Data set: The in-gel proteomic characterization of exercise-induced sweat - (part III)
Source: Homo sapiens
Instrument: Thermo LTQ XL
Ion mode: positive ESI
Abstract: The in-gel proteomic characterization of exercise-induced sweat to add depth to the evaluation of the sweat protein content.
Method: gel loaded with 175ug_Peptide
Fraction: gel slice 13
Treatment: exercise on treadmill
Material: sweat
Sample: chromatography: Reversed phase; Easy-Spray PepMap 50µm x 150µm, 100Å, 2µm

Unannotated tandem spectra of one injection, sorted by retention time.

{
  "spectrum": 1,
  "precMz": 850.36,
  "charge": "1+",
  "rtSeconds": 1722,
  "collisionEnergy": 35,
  "MZ": [491.23, 503.36, 590.19, 622.30, 672.85, 684.31, 701.18, 702.27, 713.83, 719.24, 735.88, 796.91, 803.75, 812.18, 814.16, 815.28, 818.64, 829.90, 831.17, 831.82, 832.64, 833.51],
  "relInt": [9, 7, 38, 20, 8, 11, 79, 49, 8, 100, 27, 7, 7, 8, 34, 20, 10, 13, 10, 43, 60, 31]
}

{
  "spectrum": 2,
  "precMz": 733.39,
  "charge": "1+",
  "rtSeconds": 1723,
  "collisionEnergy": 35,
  "MZ": [244.13, 245.16, 262.10, 377.14, 490.07, 587.21, 597.87, 618.30, 618.99, 644.88, 673.07, 688.80, 689.53, 695.03, 696.97, 701.98, 712.73, 714.12, 714.96, 716.17, 716.97, 733.08],
  "relInt": [11, 8, 15, 28, 7, 7, 6, 14, 37, 8, 8, 9, 8, 11, 26, 7, 24, 17, 100, 62, 6, 7]
}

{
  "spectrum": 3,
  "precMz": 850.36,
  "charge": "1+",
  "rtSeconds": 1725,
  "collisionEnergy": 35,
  "MZ": [473.19, 572.35, 573.18, 590.19, 622.33, 673.29, 683.06, 684.19, 700.18, 701.27, 702.31, 719.23, 735.92, 806.78, 811.94, 813.67, 814.32, 815.30, 829.87, 831.48, 832.22, 833.38],
  "relInt": [8, 11, 10, 37, 14, 6, 10, 14, 6, 69, 55, 100, 25, 7, 12, 25, 23, 24, 15, 28, 95, 39]
}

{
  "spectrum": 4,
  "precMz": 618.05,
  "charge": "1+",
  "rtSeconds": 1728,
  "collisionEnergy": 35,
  "MZ": [316.00, 406.92, 409.02, 443.18, 503.08, 503.92, 511.19, 524.96, 527.09, 529.11, 559.02, 571.97, 573.12, 574.07, 581.11, 582.12, 585.35, 597.29, 598.25, 599.48, 600.22, 601.09],
  "relInt": [100, 23, 97, 46, 22, 22, 8, 11, 14, 15, 10, 18, 9, 15, 13, 19, 9, 14, 16, 82, 49, 40]
}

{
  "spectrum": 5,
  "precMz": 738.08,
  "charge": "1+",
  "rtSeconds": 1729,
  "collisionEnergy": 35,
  "MZ": [234.13, 316.00, 443.12, 527.19, 529.10, 530.13, 560.28, 561.21, 602.12, 618.00, 623.90, 693.37, 694.21, 699.94, 701.75, 704.14, 705.88, 718.16, 719.24, 720.06, 721.14, 728.51],
  "relInt": [10, 39, 32, 47, 100, 8, 7, 8, 12, 7, 25, 8, 8, 8, 20, 16, 6, 12, 36, 53, 73, 7]
}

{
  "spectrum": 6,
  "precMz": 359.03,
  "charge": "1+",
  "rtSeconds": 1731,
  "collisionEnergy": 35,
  "MZ": [187.08, 245.13, 254.10, 264.88, 269.05, 270.09, 271.13, 274.14, 287.98, 312.80, 314.03, 314.98, 318.02, 323.07, 326.97, 331.09, 339.03, 340.47, 341.08, 342.08, 343.01, 358.87],
  "relInt": [3, 4, 3, 5, 4, 6, 3, 3, 4, 3, 5, 9, 5, 6, 5, 5, 3, 24, 100, 9, 3, 8]
}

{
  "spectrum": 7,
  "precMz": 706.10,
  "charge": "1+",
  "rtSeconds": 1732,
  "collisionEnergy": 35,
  "MZ": [286.05, 442.99, 494.62, 495.23, 496.15, 497.25, 529.06, 571.18, 591.41, 592.04, 597.22, 599.17, 600.22, 615.03, 659.69, 669.46, 670.07, 685.87, 687.30, 688.06, 689.11, 690.20],
  "relInt": [16, 28, 40, 62, 18, 26, 52, 26, 20, 27, 14, 35, 14, 23, 24, 16, 34, 27, 45, 100, 97, 17]
}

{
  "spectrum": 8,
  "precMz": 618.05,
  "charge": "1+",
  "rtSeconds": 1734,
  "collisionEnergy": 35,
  "MZ": [316.12, 407.13, 409.06, 441.19, 443.13, 503.10, 504.13, 521.45, 523.68, 525.02, 527.19, 529.40, 559.18, 560.09, 571.56, 580.14, 581.99, 597.16, 598.17, 599.23, 600.04, 601.06],
  "relInt": [100, 22, 80, 7, 34, 12, 16, 7, 9, 9, 15, 11, 7, 9, 10, 8, 21, 12, 13, 63, 66, 54]
}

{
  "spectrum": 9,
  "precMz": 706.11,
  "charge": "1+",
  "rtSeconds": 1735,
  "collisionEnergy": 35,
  "MZ": [360.08, 443.07, 495.17, 497.29, 529.21, 571.13, 592.06, 599.13, 600.27, 615.06, 643.05, 659.99, 662.11, 667.86, 669.77, 672.07, 683.17, 686.12, 687.36, 688.09, 689.19, 690.19],
  "relInt": [15, 14, 75, 28, 29, 24, 29, 33, 15, 20, 11, 22, 13, 12, 41, 14, 13, 20, 32, 100, 98, 15]
}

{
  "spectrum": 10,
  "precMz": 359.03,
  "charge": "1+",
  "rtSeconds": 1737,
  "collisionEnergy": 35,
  "MZ": [187.16, 254.21, 265.06, 268.05, 269.01, 270.02, 271.13, 297.04, 298.91, 313.26, 314.30, 315.03, 317.70, 323.13, 327.00, 328.41, 331.00, 338.78, 340.21, 340.98, 342.05, 358.69],
  "relInt": [3, 3, 5, 4, 6, 8, 3, 2, 2, 4, 4, 9, 4, 6, 6, 3, 4, 5, 19, 100, 7, 5]
}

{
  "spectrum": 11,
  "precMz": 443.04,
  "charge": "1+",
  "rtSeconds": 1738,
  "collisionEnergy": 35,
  "MZ": [199.85, 264.99, 265.98, 329.08, 336.06, 348.95, 349.97, 351.09, 351.87, 365.79, 383.44, 397.09, 398.24, 399.07, 407.05, 422.15, 423.05, 424.34, 425.12, 426.08, 427.16, 433.75],
  "relInt": [9, 10, 44, 10, 8, 10, 11, 12, 13, 9, 6, 8, 10, 12, 19, 6, 14, 51, 100, 35, 8, 10]
}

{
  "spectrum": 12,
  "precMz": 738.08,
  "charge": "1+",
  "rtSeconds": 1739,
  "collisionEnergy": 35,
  "MZ": [234.02, 316.16, 443.21, 526.52, 527.16, 529.08, 561.13, 602.18, 618.14, 623.51, 624.15, 679.03, 691.80, 692.70, 699.85, 701.90, 704.00, 717.20, 718.10, 719.19, 720.06, 721.17],
  "relInt": [7, 36, 20, 11, 36, 100, 13, 13, 7, 12, 23, 7, 12, 6, 7, 23, 17, 9, 15, 25, 63, 80]
}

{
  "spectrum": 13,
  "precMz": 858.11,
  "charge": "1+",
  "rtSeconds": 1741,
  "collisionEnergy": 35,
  "MZ": [316.00, 436.08, 438.21, 443.14, 527.35, 646.70, 647.33, 649.20, 743.19, 743.91, 761.63, 787.80, 813.47, 819.78, 820.68, 821.70, 824.15, 837.23, 838.07, 839.02, 840.04, 841.11],
  "relInt": [4, 9, 5, 6, 4, 24, 100, 12, 4, 16, 6, 12, 5, 5, 4, 12, 4, 9, 9, 12, 36, 12]
}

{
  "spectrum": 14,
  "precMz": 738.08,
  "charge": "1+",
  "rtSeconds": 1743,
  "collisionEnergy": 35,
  "MZ": [234.07, 316.06, 443.15, 527.12, 529.05, 561.09, 618.17, 623.19, 623.93, 674.66, 678.73, 691.66, 699.89, 701.18, 702.02, 703.96, 705.91, 717.84, 719.08, 719.97, 721.10, 722.16],
  "relInt": [9, 39, 19, 38, 79, 17, 10, 10, 33, 9, 11, 14, 10, 12, 26, 24, 9, 12, 24, 75, 100, 8]
}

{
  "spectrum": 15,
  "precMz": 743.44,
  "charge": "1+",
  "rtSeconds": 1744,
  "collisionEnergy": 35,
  "MZ": [320.07, 337.11, 532.31, 606.12, 607.01, 628.88, 681.63, 682.74, 683.59, 696.15, 696.99, 698.08, 699.05, 699.67, 704.91, 706.99, 708.00, 708.77, 722.95, 724.63, 725.42, 726.23],
  "relInt": [12, 9, 8, 7, 11, 59, 7, 9, 8, 8, 14, 8, 15, 31, 14, 39, 19, 8, 37, 70, 100, 44]
}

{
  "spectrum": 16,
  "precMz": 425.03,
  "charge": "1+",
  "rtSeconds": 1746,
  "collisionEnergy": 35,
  "MZ": [232.18, 249.93, 289.97, 300.06, 311.05, 318.10, 319.94, 331.07, 334.09, 336.05, 363.24, 367.02, 379.10, 380.15, 381.08, 389.14, 391.03, 404.98, 406.27, 407.03, 408.15, 424.91],
  "relInt": [7, 41, 12, 8, 10, 13, 14, 9, 76, 9, 11, 10, 10, 8, 9, 16, 13, 8, 49, 100, 11, 10]
}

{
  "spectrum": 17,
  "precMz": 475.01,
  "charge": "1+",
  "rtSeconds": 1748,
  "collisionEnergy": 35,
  "MZ": [178.11, 232.06, 265.98, 361.03, 365.77, 380.78, 397.99, 399.02, 411.96, 429.06, 430.28, 431.03, 438.13, 439.06, 441.91, 442.93, 455.14, 456.18, 457.01, 458.05, 459.30, 474.76],
  "relInt": [5, 23, 100, 10, 4, 15, 7, 6, 6, 11, 7, 13, 7, 22, 11, 11, 10, 31, 74, 35, 5, 8]
}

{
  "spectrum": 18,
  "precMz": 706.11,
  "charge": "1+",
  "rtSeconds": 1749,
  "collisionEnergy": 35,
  "MZ": [286.12, 443.21, 493.06, 494.24, 495.18, 496.28, 497.23, 529.16, 545.05, 569.91, 571.06, 591.91, 599.18, 600.19, 615.11, 647.16, 661.66, 669.82, 685.95, 687.29, 688.06, 689.03],
  "relInt": [13, 22, 16, 24, 72, 12, 24, 33, 12, 14, 26, 43, 37, 14, 16, 16, 15, 29, 36, 41, 100, 81]
}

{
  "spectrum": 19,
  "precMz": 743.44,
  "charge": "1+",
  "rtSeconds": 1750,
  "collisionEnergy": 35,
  "MZ": [320.13, 436.13, 583.06, 606.99, 628.98, 646.67, 652.96, 655.20, 664.32, 680.33, 683.69, 696.85, 698.91, 699.59, 704.86, 706.78, 707.58, 723.05, 724.30, 725.18, 726.13, 727.13],
  "relInt": [8, 6, 6, 8, 42, 7, 9, 8, 6, 7, 6, 10, 8, 20, 9, 16, 27, 16, 12, 100, 37, 10]
}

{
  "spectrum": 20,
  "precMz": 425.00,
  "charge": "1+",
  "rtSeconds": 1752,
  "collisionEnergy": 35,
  "MZ": [250.06, 289.97, 300.09, 318.16, 319.40, 320.12, 331.03, 333.92, 336.04, 339.01, 363.07, 367.08, 377.45, 379.18, 380.91, 389.05, 391.09, 396.58, 404.95, 406.07, 407.06, 407.99],
  "relInt": [35, 11, 8, 19, 6, 10, 12, 96, 9, 8, 16, 10, 6, 7, 16, 12, 15, 6, 10, 32, 100, 11]
}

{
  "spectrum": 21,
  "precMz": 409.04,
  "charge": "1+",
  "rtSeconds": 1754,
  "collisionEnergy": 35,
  "MZ": [231.95, 234.12, 260.00, 266.10, 274.06, 286.20, 295.12, 302.03, 315.00, 318.11, 320.05, 323.08, 355.10, 362.44, 363.17, 365.08, 367.59, 373.10, 389.04, 390.18, 390.98, 392.01],
  "relInt": [22, 7, 9, 13, 11, 10, 6, 6, 9, 23, 18, 34, 7, 5, 11, 8, 8, 9, 7, 38, 100, 32]
}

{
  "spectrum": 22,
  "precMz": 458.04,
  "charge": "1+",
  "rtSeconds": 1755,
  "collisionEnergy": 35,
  "MZ": [193.06, 199.95, 215.14, 265.02, 266.09, 281.02, 295.78, 338.19, 364.09, 398.00, 399.11, 411.88, 413.07, 414.12, 422.11, 426.07, 438.23, 439.33, 440.01, 441.06, 443.14, 457.69],
  "relInt": [10, 19, 7, 21, 83, 15, 11, 14, 8, 13, 8, 9, 10, 13, 16, 24, 14, 50, 100, 32, 7, 10]
}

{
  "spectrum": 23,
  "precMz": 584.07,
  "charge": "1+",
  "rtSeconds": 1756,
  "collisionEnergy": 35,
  "MZ": [331.95, 334.23, 373.08, 375.26, 407.10, 423.01, 424.18, 448.09, 449.11, 469.95, 489.98, 493.03, 495.19, 525.15, 538.08, 539.57, 540.64, 547.85, 564.17, 565.35, 566.09, 567.03],
  "relInt": [14, 11, 9, 14, 18, 67, 10, 8, 11, 28, 16, 22, 13, 19, 12, 14, 14, 36, 25, 52, 100, 35]
}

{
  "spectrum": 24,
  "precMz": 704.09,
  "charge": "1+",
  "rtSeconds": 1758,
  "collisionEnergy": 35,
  "MZ": [334.11, 493.04, 494.41, 495.15, 526.99, 528.12, 543.17, 567.89, 569.16, 589.85, 595.36, 597.23, 613.00, 614.15, 645.13, 657.83, 667.44, 668.12, 683.82, 685.61, 686.35, 687.14],
  "relInt": [50, 83, 14, 46, 29, 11, 41, 14, 58, 42, 18, 18, 21, 11, 18, 17, 10, 27, 36, 100, 77, 72]
}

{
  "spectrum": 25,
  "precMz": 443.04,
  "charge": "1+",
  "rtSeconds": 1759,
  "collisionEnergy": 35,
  "MZ": [200.09, 265.05, 266.04, 322.80, 329.10, 336.14, 348.39, 349.12, 350.02, 351.07, 352.02, 366.01, 379.60, 398.10, 399.08, 406.06, 406.99, 422.13, 423.02, 424.39, 425.13, 426.07],
  "relInt": [12, 13, 43, 11, 14, 9, 9, 15, 11, 16, 24, 9, 9, 14, 18, 9, 17, 15, 20, 73, 100, 26]
}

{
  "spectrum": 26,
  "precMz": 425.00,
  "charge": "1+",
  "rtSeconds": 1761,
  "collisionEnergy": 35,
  "MZ": [250.00, 290.03, 316.04, 318.13, 320.02, 330.89, 333.04, 333.99, 338.90, 350.09, 363.13, 367.12, 380.17, 381.08, 388.85, 391.01, 392.91, 404.88, 406.19, 407.08, 408.13, 424.75],
  "relInt": [34, 14, 6, 13, 18, 12, 6, 63, 7, 6, 7, 7, 10, 9, 11, 18, 7, 7, 43, 100, 8, 10]
}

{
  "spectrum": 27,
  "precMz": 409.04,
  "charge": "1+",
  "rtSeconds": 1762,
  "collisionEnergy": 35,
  "MZ": [232.10, 234.05, 260.16, 265.02, 265.99, 286.18, 315.08, 318.10, 320.14, 323.06, 350.08, 351.18, 355.14, 363.03, 364.91, 367.14, 373.19, 389.02, 390.25, 391.01, 392.02, 408.89],
  "relInt": [32, 8, 13, 12, 20, 12, 9, 28, 15, 70, 9, 8, 11, 20, 17, 8, 11, 14, 51, 100, 39, 11]
}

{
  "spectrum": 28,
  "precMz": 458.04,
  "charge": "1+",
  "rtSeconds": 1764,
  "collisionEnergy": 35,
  "MZ": [199.94, 215.05, 265.11, 266.03, 280.06, 281.02, 338.18, 343.81, 364.09, 385.92, 398.80, 400.14, 413.26, 413.98, 416.98, 421.86, 425.94, 429.99, 438.08, 439.00, 439.94, 441.07],
  "relInt": [16, 8, 18, 50, 9, 16, 8, 10, 9, 6, 7, 5, 5, 14, 7, 23, 18, 6, 8, 23, 100, 22]
}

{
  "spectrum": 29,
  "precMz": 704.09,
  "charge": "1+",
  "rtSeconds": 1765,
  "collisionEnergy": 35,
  "MZ": [334.02, 493.06, 494.16, 495.22, 527.26, 542.99, 568.08, 569.14, 570.08, 589.69, 595.10, 597.27, 613.26, 614.79, 615.99, 645.18, 657.78, 668.06, 671.97, 685.34, 686.06, 687.11],
  "relInt": [42, 98, 12, 33, 26, 53, 18, 73, 20, 33, 17, 23, 22, 16, 11, 18, 16, 26, 12, 37, 100, 90]
}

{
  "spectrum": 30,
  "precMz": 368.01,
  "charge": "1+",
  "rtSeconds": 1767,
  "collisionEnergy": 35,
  "MZ": [249.93, 265.09, 266.08, 273.13, 309.18, 321.17, 322.13, 323.25, 324.06, 325.18, 326.50, 327.10, 332.02, 333.96, 339.09, 340.34, 347.14, 348.61, 349.40, 350.09, 351.07, 367.84],
  "relInt": [7, 27, 29, 9, 6, 10, 10, 10, 13, 6, 6, 28, 9, 6, 6, 9, 12, 18, 63, 100, 21, 9]
}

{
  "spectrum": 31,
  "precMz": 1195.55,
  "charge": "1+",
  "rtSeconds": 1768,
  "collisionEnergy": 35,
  "MZ": [502.83, 543.07, 836.46, 878.72, 931.43, 953.73, 986.15, 1037.08, 1066.77, 1077.84, 1081.01, 1099.28, 1151.83, 1157.03, 1158.79, 1159.94, 1164.87, 1166.52, 1174.94, 1175.91, 1176.90, 1177.61],
  "relInt": [4, 4, 19, 4, 5, 5, 5, 5, 8, 9, 11, 9, 7, 9, 12, 5, 4, 5, 8, 6, 30, 100]
}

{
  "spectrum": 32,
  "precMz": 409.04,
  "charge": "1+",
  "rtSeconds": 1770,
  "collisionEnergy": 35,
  "MZ": [197.73, 231.96, 234.16, 259.97, 265.12, 266.07, 274.10, 285.87, 315.04, 318.04, 320.01, 322.96, 355.13, 363.08, 365.18, 367.09, 372.99, 381.31, 388.99, 390.25, 391.02, 392.05],
  "relInt": [7, 30, 12, 11, 10, 16, 11, 14, 12, 26, 19, 47, 8, 13, 11, 9, 12, 8, 8, 34, 100, 46]
}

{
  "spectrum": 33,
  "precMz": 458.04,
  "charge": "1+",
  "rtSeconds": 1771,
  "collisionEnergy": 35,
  "MZ": [200.06, 264.99, 266.02, 267.14, 280.95, 338.05, 344.06, 363.50, 364.16, 396.12, 398.11, 412.02, 413.00, 414.07, 419.87, 421.86, 425.99, 429.77, 438.05, 439.20, 439.94, 441.00],
  "relInt": [11, 13, 66, 7, 9, 7, 8, 8, 13, 5, 6, 8, 7, 27, 7, 41, 24, 7, 9, 26, 100, 30]
}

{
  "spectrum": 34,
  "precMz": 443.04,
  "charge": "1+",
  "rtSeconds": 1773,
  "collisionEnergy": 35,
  "MZ": [199.97, 265.11, 265.98, 268.02, 322.97, 329.15, 348.89, 350.03, 351.34, 352.08, 354.11, 355.31, 383.28, 384.59, 397.12, 398.36, 399.21, 406.76, 423.17, 424.21, 424.98, 426.08],
  "relInt": [9, 10, 24, 7, 6, 7, 8, 11, 11, 13, 6, 6, 5, 8, 7, 7, 15, 19, 11, 32, 100, 27]
}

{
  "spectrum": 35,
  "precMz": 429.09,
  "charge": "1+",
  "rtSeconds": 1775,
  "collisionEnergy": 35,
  "MZ": [314.97, 325.10, 335.07, 341.08, 356.61, 357.39, 358.31, 358.97, 367.03, 370.92, 374.89, 382.74, 384.32, 384.96, 393.20, 400.02, 401.14, 409.01, 410.20, 411.00, 411.98, 428.93],
  "relInt": [5, 3, 10, 100, 4, 5, 6, 9, 4, 4, 5, 6, 4, 8, 13, 5, 4, 8, 32, 70, 10, 6]
}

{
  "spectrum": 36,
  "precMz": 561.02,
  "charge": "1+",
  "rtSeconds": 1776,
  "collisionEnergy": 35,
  "MZ": [270.13, 349.99, 351.87, 372.94, 424.98, 445.97, 446.92, 467.08, 470.11, 471.13, 479.11, 481.13, 497.06, 501.15, 514.95, 516.10, 517.00, 524.84, 541.10, 541.97, 542.92, 544.14],
  "relInt": [12, 10, 6, 5, 15, 5, 22, 8, 6, 6, 12, 5, 4, 6, 9, 6, 13, 18, 10, 14, 100, 33]
}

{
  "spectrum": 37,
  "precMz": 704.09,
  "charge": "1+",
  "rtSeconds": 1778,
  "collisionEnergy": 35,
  "MZ": [332.19, 334.01, 493.07, 495.20, 527.12, 543.09, 544.23, 553.09, 569.13, 570.13, 589.80, 594.98, 597.19, 613.03, 614.07, 615.36, 645.16, 667.78, 684.16, 685.86, 687.21, 688.33],
  "relInt": [11, 39, 70, 47, 36, 95, 12, 10, 44, 11, 30, 15, 13, 12, 15, 10, 14, 36, 10, 100, 69, 11]
}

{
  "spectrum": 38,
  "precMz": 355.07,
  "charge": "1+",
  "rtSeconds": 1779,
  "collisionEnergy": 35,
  "MZ": [267.02, 269.11, 284.39, 285.05, 309.01, 310.79, 314.04, 319.07, 327.02, 336.35, 337.02, 337.96, 339.00],
  "relInt": [100, 2, 2, 11, 2, 3, 2, 2, 2, 8, 24, 3, 3]
}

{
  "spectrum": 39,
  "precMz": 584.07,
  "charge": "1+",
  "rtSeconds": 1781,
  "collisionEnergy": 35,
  "MZ": [260.08, 332.09, 334.05, 375.24, 407.05, 423.14, 434.11, 469.21, 470.04, 490.07, 493.14, 521.40, 525.09, 538.03, 539.07, 539.85, 547.14, 548.15, 551.66, 563.95, 565.82, 567.02],
  "relInt": [6, 6, 10, 8, 6, 28, 5, 7, 13, 8, 15, 7, 9, 10, 9, 9, 5, 20, 5, 21, 100, 24]
}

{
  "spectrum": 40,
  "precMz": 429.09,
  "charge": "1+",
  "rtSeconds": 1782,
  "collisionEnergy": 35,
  "MZ": [297.17, 335.01, 335.85, 338.22, 341.01, 349.08, 353.05, 355.16, 358.32, 367.16, 371.14, 374.82, 382.93, 384.01, 385.03, 390.85, 393.09, 401.08, 409.12, 410.27, 411.06, 412.19],
  "relInt": [3, 11, 3, 4, 100, 5, 3, 4, 9, 4, 4, 3, 5, 4, 8, 3, 10, 3, 6, 36, 84, 6]
}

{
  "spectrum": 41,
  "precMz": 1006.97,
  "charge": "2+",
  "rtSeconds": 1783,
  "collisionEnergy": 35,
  "MZ": [521.44, 795.33, 799.43, 876.53, 877.19, 885.32, 927.66, 968.16, 970.48, 976.34, 977.12, 985.29, 986.17, 988.30, 989.28, 990.21, 994.18, 1056.68, 1117.90, 1315.31, 1514.71, 1515.73],
  "relInt": [6, 3, 4, 7, 5, 4, 4, 5, 5, 10, 4, 100, 7, 11, 14, 5, 3, 7, 3, 4, 8, 6]
}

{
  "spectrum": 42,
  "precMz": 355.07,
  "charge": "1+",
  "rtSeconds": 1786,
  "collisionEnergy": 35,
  "MZ": [266.97, 284.93, 311.06, 319.08, 327.15, 334.90, 336.23, 336.97, 337.93, 339.09],
  "relInt": [100, 13, 4, 2, 3, 2, 5, 30, 4, 4]
}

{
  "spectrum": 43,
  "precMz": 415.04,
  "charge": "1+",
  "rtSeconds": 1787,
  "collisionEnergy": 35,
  "MZ": [301.14, 321.02, 326.97, 344.38, 345.04, 355.12, 368.68, 370.14, 370.98, 373.30, 376.90, 378.22, 379.09, 383.08, 385.01, 385.97, 394.93, 396.31, 397.01, 397.94, 398.97, 414.86],
  "relInt": [5, 5, 100, 9, 4, 6, 7, 8, 15, 4, 3, 4, 7, 5, 5, 4, 6, 39, 76, 7, 5, 9]
}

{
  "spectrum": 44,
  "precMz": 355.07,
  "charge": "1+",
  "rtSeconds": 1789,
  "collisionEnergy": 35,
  "MZ": [260.82, 266.99, 285.00, 308.98, 311.23, 314.05, 336.30, 337.04, 338.08, 339.04, 354.99],
  "relInt": [3, 100, 12, 2, 3, 2, 5, 30, 4, 4, 2]
}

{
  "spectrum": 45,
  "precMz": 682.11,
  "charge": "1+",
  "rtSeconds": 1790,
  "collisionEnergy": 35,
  "MZ": [453.96, 470.21, 471.14, 472.07, 567.30, 568.01, 585.94, 587.96, 617.73, 618.94, 635.75, 637.50, 638.27, 644.00, 645.81, 647.03, 648.08, 662.05, 663.16, 663.96, 665.04, 672.59],
  "relInt": [13, 10, 24, 7, 6, 29, 8, 7, 8, 7, 15, 6, 7, 6, 35, 7, 11, 28, 20, 100, 52, 7]
}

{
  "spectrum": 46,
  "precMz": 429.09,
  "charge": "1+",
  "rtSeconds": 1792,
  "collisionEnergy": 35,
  "MZ": [315.06, 318.86, 335.16, 338.36, 341.10, 357.59, 358.49, 370.10, 373.04, 374.86, 381.96, 382.90, 383.94, 384.94, 392.92, 400.47, 401.24, 409.08, 410.34, 411.05, 411.96, 428.91],
  "relInt": [5, 4, 6, 4, 100, 5, 5, 4, 4, 5, 4, 5, 5, 8, 15, 5, 4, 7, 41, 64, 6, 6]
}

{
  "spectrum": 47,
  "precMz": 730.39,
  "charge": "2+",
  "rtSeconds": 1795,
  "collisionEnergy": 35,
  "MZ": [390.23, 485.38, 519.24, 584.30, 615.93, 632.46, 645.34, 646.07, 673.93, 694.08, 710.03, 711.85, 713.09, 747.37, 876.44, 877.61, 975.58, 1046.46, 1070.63, 1161.56, 1162.63, 1256.67],
  "relInt": [25, 23, 24, 52, 38, 45, 67, 26, 29, 27, 28, 87, 95, 31, 100, 32, 65, 44, 29, 59, 29, 30]
}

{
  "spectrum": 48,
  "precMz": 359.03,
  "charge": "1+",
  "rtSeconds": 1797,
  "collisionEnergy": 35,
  "MZ": [201.11, 228.94, 245.12, 265.04, 269.17, 270.03, 287.06, 288.70, 298.21, 303.09, 312.18, 313.06, 315.04, 317.92, 323.14, 326.98, 330.15, 331.10, 338.61, 339.99, 341.00, 341.94],
  "relInt": [9, 18, 8, 3, 4, 5, 4, 3, 3, 3, 4, 4, 8, 3, 7, 4, 3, 4, 4, 20, 100, 6]
}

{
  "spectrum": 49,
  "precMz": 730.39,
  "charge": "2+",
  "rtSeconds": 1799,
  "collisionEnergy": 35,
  "MZ": [390.31, 414.28, 485.43, 584.36, 632.43, 645.34, 646.07, 674.05, 711.76, 712.63, 713.42, 747.42, 828.43, 876.45, 877.51, 975.52, 1046.63, 1047.74, 1070.59, 1161.56, 1162.69, 1256.62],
  "relInt": [21, 27, 22, 52, 43, 63, 24, 36, 32, 32, 30, 19, 32, 100, 22, 60, 54, 19, 23, 71, 25, 24]
}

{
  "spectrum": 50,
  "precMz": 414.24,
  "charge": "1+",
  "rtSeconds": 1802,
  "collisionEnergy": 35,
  "MZ": [129.13, 186.13, 188.18, 209.09, 226.04, 244.11, 266.19, 280.19, 281.21, 283.27, 299.18, 301.11, 327.01, 329.17, 352.17, 370.19, 378.21, 379.23, 393.87, 395.37, 396.18, 397.14],
  "relInt": [10, 4, 4, 5, 15, 24, 3, 12, 5, 9, 22, 6, 7, 13, 6, 5, 6, 3, 3, 9, 100, 14]
}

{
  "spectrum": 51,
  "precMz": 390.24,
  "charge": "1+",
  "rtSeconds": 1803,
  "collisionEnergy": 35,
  "MZ": [129.15, 130.06, 147.04, 159.14, 169.04, 186.07, 187.07, 204.13, 297.01, 303.15, 337.17, 344.01, 345.42, 346.08, 348.98, 353.97, 355.17, 370.01, 371.49, 372.09, 372.99, 390.00],
  "relInt": [24, 4, 13, 5, 7, 35, 11, 100, 5, 6, 13, 5, 6, 8, 7, 9, 7, 12, 23, 65, 30, 6]
}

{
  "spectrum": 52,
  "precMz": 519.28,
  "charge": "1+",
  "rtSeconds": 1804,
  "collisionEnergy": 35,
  "MZ": [186.07, 204.09, 303.20, 355.00, 390.11, 390.86, 405.07, 424.99, 425.94, 447.17, 459.99, 472.83, 474.22, 475.18, 476.23, 480.89, 483.10, 488.89, 499.01, 500.67, 501.31, 502.24],
  "relInt": [3, 3, 4, 4, 6, 2, 6, 6, 4, 2, 3, 5, 4, 4, 2, 5, 19, 2, 6, 26, 100, 7]
}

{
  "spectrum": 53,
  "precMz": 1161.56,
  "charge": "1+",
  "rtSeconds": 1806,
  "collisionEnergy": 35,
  "MZ": [355.19, 390.29, 454.13, 469.05, 511.75, 544.12, 615.41, 625.30, 631.48, 632.57, 698.16, 747.65, 811.15, 840.76, 841.40, 1046.69, 1124.75, 1125.71, 1140.66, 1142.30, 1143.58, 1144.68],
  "relInt": [14, 30, 29, 16, 20, 17, 16, 13, 20, 20, 59, 18, 19, 15, 26, 95, 31, 25, 19, 65, 100, 72]
}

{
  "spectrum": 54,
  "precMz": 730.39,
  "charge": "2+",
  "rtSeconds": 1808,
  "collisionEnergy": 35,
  "MZ": [390.30, 414.21, 485.36, 584.31, 615.97, 632.38, 645.51, 674.14, 693.96, 710.01, 711.90, 713.07, 721.54, 747.43, 828.43, 876.45, 975.52, 1046.53, 1070.53, 1161.51, 1162.67, 1256.55],
  "relInt": [28, 32, 23, 49, 23, 44, 95, 28, 31, 28, 82, 100, 24, 30, 37, 97, 67, 50, 27, 85, 25, 32]
}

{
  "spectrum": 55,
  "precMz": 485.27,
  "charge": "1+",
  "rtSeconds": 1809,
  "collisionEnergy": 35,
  "MZ": [226.22, 283.24, 315.09, 352.16, 357.29, 370.23, 370.99, 372.24, 378.24, 391.03, 396.26, 400.15, 422.04, 425.04, 441.18, 448.98, 449.95, 457.29, 465.06, 466.50, 467.13, 468.18],
  "relInt": [7, 6, 7, 7, 6, 30, 16, 7, 6, 14, 96, 21, 7, 20, 7, 21, 10, 8, 10, 23, 100, 30]
}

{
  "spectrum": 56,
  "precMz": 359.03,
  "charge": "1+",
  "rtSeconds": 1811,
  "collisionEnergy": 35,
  "MZ": [201.00, 229.10, 230.26, 245.03, 264.97, 269.11, 270.04, 271.06, 285.19, 299.38, 313.00, 314.09, 315.12, 318.16, 323.16, 327.14, 330.97, 339.09, 340.34, 341.05, 342.01, 358.88],
  "relInt": [5, 13, 4, 7, 7, 9, 6, 5, 3, 3, 6, 4, 10, 5, 7, 3, 5, 11, 30, 100, 8, 10]
}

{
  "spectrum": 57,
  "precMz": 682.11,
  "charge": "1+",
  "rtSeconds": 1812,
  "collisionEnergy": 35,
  "MZ": [454.15, 469.79, 471.11, 545.97, 567.43, 568.08, 584.64, 618.93, 622.63, 625.76, 635.99, 637.29, 638.20, 644.51, 645.86, 647.15, 648.21, 654.27, 662.27, 663.33, 664.08, 665.11],
  "relInt": [16, 9, 41, 8, 11, 28, 7, 8, 9, 8, 12, 7, 10, 9, 33, 11, 13, 8, 9, 31, 100, 47]
}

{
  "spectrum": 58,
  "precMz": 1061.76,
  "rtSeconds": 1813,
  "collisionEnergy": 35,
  "MZ": [946.76, 947.94, 953.80, 971.11, 979.27, 988.12, 990.49, 1013.85, 1015.21, 1016.72, 1025.07, 1029.99, 1030.64, 1038.59, 1040.81, 1043.09, 1043.73],
  "relInt": [53, 18, 28, 14, 22, 15, 19, 18, 30, 30, 37, 27, 50, 19, 36, 100, 74]
}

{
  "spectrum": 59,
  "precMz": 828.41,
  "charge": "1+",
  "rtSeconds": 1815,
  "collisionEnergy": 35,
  "MZ": [584.30, 617.20, 692.04, 693.12, 699.20, 713.43, 714.07, 732.04, 764.80, 768.74, 781.78, 782.89, 784.63, 789.98, 792.04, 793.15, 799.93, 806.09, 807.91, 809.59, 810.55, 811.36],
  "relInt": [13, 23, 12, 13, 12, 44, 45, 11, 19, 15, 17, 13, 20, 20, 86, 13, 11, 11, 35, 91, 100, 26]
}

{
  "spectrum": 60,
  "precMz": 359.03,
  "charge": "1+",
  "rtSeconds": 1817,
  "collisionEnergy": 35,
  "MZ": [201.10, 227.01, 229.16, 244.95, 264.73, 268.35, 269.51, 270.12, 271.06, 286.42, 312.13, 314.94, 317.95, 323.06, 327.04, 330.14, 330.94, 338.88, 340.10, 340.94, 342.09, 358.75],
  "relInt": [5, 3, 3, 4, 6, 3, 6, 5, 3, 4, 3, 4, 5, 5, 8, 4, 6, 7, 13, 100, 4, 12]
}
